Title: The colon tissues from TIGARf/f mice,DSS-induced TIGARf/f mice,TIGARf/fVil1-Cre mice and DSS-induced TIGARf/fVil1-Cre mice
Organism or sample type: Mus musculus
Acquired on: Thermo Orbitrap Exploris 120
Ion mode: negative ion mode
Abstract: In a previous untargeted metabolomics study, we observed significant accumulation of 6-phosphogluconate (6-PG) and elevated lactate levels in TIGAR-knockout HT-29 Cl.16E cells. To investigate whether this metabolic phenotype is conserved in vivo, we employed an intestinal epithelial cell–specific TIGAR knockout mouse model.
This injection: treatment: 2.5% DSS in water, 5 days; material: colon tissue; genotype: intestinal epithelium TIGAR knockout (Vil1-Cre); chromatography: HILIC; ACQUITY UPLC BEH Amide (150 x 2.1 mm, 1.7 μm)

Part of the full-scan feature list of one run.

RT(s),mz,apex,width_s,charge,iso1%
672,93.021,1.6e5,4,-,-
673,96.970,4.4e5,1,-,-
674,89.024,4.0e5,4,-,-
674,78.959,3.0e5,28,-,-
675,112.986,3.0e5,2,-,-
675,89.024,4.0e5,1,-,-
676,96.970,4.3e5,5,-,-
676,93.021,1.6e5,2,-,-
677,85.004,4.9e5,4,-,-
678,96.970,4.0e5,3,-,-
679,89.024,3.9e5,4,-,-
681,85.004,4.2e5,4,-,-
681,89.024,3.7e5,2,-,-
682,93.021,1.6e5,6,-,-
683,116.929,4.2e5,10,-,-
683,313.931,1.8e5,101,-,-
685,166.984,3.5e5,87,-,-
686,112.986,3.7e5,22,-,-
688,116.929,4.5e5,25,-,-
688,119.017,3.7e5,9,-,-
688,78.959,1.6e5,8,-,-
689,93.021,1.6e5,2,-,-
689,94.981,2.4e5,35,-,-
693,417.322,1.6e5,3,1,26
694,305.023,1.7e5,167,-,-
695,119.017,4.0e5,7,-,-
699,143.991,4.5e5,71,-,-
699,119.017,4.2e5,14,-,-
700,73.030,1.5e5,12,-,-
700,85.004,8.7e5,19,1,3
700,116.972,1.6e5,2,-,-
702,93.021,1.6e5,10,-,-
705,93.021,1.7e5,4,-,-
706,89.024,1.7e5,1,-,-
707,112.986,3.3e5,4,-,-
708,89.024,1.7e5,6,-,-
708,93.021,1.6e5,7,-,-
709,101.061,1.8e5,12,-,-
709,119.947,1.8e5,5,-,-
711,112.986,3.2e5,5,-,-
713,116.929,3.7e5,10,-,-
714,613.463,4.4e5,3,1,47
714,112.986,3.4e5,12,-,-
714,101.061,1.6e5,2,-,-
714,119.947,2.1e5,5,-,-
714,246.981,1.8e5,30,-,-
716,112.052,1.6e5,8,-,-
716,73.029,1.6e5,5,-,-
717,119.947,2.2e5,3,-,-
718,101.061,2.0e5,4,-,-
718,93.021,1.7e5,3,-,-
718,93.021,1.7e5,2,-,-
720,119.947,2.1e5,4,-,-
720,101.061,1.9e5,3,-,-
720,93.021,1.7e5,2,-,-
721,73.030,1.7e5,5,-,-
722,119.017,4.6e5,15,-,-
723,101.061,2.0e5,2,-,-
723,73.029,1.6e5,2,-,-
723,655.552,1.5e5,4,-,-
724,85.004,7.2e5,12,1,2
724,73.029,1.6e5,1,-,-
724,101.061,2.0e5,1,-,-
725,94.981,4.5e5,18,-,-
725,112.986,3.4e5,3,-,-
725,119.947,2.4e5,4,-,-
725,101.061,2.2e5,3,-,-
726,93.021,1.8e5,5,-,-
726,112.052,1.7e5,31,-,-
728,112.986,3.2e5,3,-,-
730,119.017,4.9e5,3,-,-
730,73.029,1.9e5,6,-,-
730,641.091,1.8e5,391,-,-
731,119.947,2.6e5,5,-,-
732,101.061,2.2e5,5,-,-
732,85.004,6.0e5,7,-,-
734,112.986,3.4e5,3,-,-
735,101.061,2.4e5,3,-,-
736,119.947,2.7e5,3,-,-
737,101.061,2.8e5,1,1,7
737,119.947,2.7e5,5,-,-
738,212.075,2.9e5,55,-,-
739,73.029,2.5e5,9,-,-
740,135.020,1.8e5,45,-,-
741,168.989,8.7e5,96,-,-
741,101.061,2.6e5,4,-,-
742,120.032,3.3e5,48,-,-
742,73.029,3.1e5,3,-,-
742,76.970,1.8e5,28,-,-
743,119.947,2.7e5,2,-,-
743,94.981,6.3e5,18,-,-
743,242.985,2.2e5,82,-,-
744,384.971,1.2e6,90,-,-
744,76.970,2.5e5,2,-,-
744,161.914,1.7e5,20,-,-
745,119.947,3.3e5,20,-,-
746,94.981,1.3e6,3,-,-
746,120.032,3.0e5,2,-,-
747,76.970,5.3e5,3,-,-
747,374.879,1.8e5,25,-,-
749,76.970,6.9e5,3,-,-
749,571.854,2.7e5,17,-,-
750,120.032,3.4e5,10,-,-
750,502.850,2.8e5,18,-,-
750,587.828,2.6e5,16,-,-
750,119.017,1.3e6,7,-,-
750,434.861,1.8e5,36,-,-
750,221.031,3.8e5,39,-,-
750,672.805,1.8e5,14,-,-
751,231.944,8.5e5,26,-,-
751,401.898,5.4e5,20,-,-
751,234.921,4.9e5,36,-,-
751,299.008,4.1e5,26,-,-
751,293.891,3.3e5,33,-,-
751,316.921,3.1e5,20,-,-
751,392.850,2.0e5,24,-,-
751,155.947,1.9e5,35,-,-
751,76.970,6.8e5,4,-,-
751,417.872,2.6e5,20,-,-
751,278.943,2.0e5,28,-,-
752,101.061,3.3e5,11,-,-
752,196.994,1.1e6,46,-,-
752,374.894,4.0e5,51,1,23
752,173.957,2.0e5,38,-,-
752,356.920,1.5e5,34,1,33
752,334.938,5.3e5,28,-,-
752,254.907,4.8e5,50,-,-
752,310.902,3.0e5,35,-,-
752,338.964,5.1e5,48,-,-
752,178.984,3.5e5,37,-,-
752,486.876,3.5e5,18,-,-
752,294.888,2.3e5,31,-,-
753,233.924,6.0e5,36,-,-
753,257.960,3.9e5,35,-,-
753,117.929,3.5e5,7,-,-
753,398.931,2.1e5,48,-,-
753,332.884,1.8e5,47,-,-
754,166.984,1.9e5,34,-,-
754,258.958,3.0e5,33,-,-
755,314.873,2.6e5,48,-,-
756,280.997,1.7e5,17,-,-
756,182.964,2.0e5,36,-,-
756,274.972,2.1e5,27,-,-
756,435.359,4.0e5,47,-,-
756,155.002,2.2e5,46,-,-
756,176.984,1.8e5,47,-,-
757,76.970,6.3e5,3,-,-
757,201.020,1.8e5,46,-,-
758,93.009,2.6e5,22,-,-
759,73.029,6.1e5,16,-,-
759,76.970,5.9e5,10,-,-
759,101.061,3.4e5,5,-,-
759,399.217,1.7e5,47,-,-
762,117.929,3.9e5,8,-,-
762,101.061,3.5e5,7,-,-
764,294.179,1.6e5,46,-,-
765,407.328,3.2e5,46,-,-
765,250.153,1.6e5,46,-,-
767,117.929,3.9e5,4,-,-
768,171.139,1.8e5,45,-,-
768,224.056,1.6e5,57,-,-
768,209.155,6.9e5,44,-,-
768,281.249,2.0e5,47,-,-
768,164.021,1.7e5,156,-,-
769,73.030,1.3e6,9,-,-
770,277.145,3.7e5,54,1,19
770,337.206,2.3e5,64,-,-
771,143.108,1.1e6,46,-,-
771,115.076,1.8e5,39,-,-
772,257.139,1.9e5,46,-,-
772,353.200,2.0e5,45,-,-
773,227.202,4.1e5,47,-,-
773,117.929,4.3e5,4,1,11
773,129.056,1.9e5,151,-,-
773,101.061,3.9e5,14,-,-
775,117.929,3.9e5,2,-,-
775,76.970,4.8e5,15,-,-
777,205.160,1.4e6,61,-,-
777,241.217,1.8e5,45,-,-
777,297.153,3.6e5,152,-,-
777,269.140,2.3e5,45,-,-
778,309.174,2.7e5,44,-,-
778,171.103,2.1e5,41,-,-
778,157.123,4.7e5,46,-,-
778,199.170,2.9e5,46,-,-
778,312.172,2.9e5,47,-,-
778,379.296,2.3e5,46,-,-
779,249.150,8.6e5,153,-,-
779,255.124,2.0e5,44,-,-
779,253.145,6.6e5,46,-,-
779,337.311,2.3e5,46,-,-
781,83.025,1.8e5,113,-,-
781,450.333,1.7e5,60,-,-
781,117.929,4.1e5,7,-,-
781,276.030,2.7e5,54,-,-
782,242.176,2.2e5,29,-,-
782,166.062,2.0e5,73,-,-
784,117.929,4.4e5,3,-,-
784,155.033,1.8e5,20,-,-
785,101.061,3.8e5,27,-,-
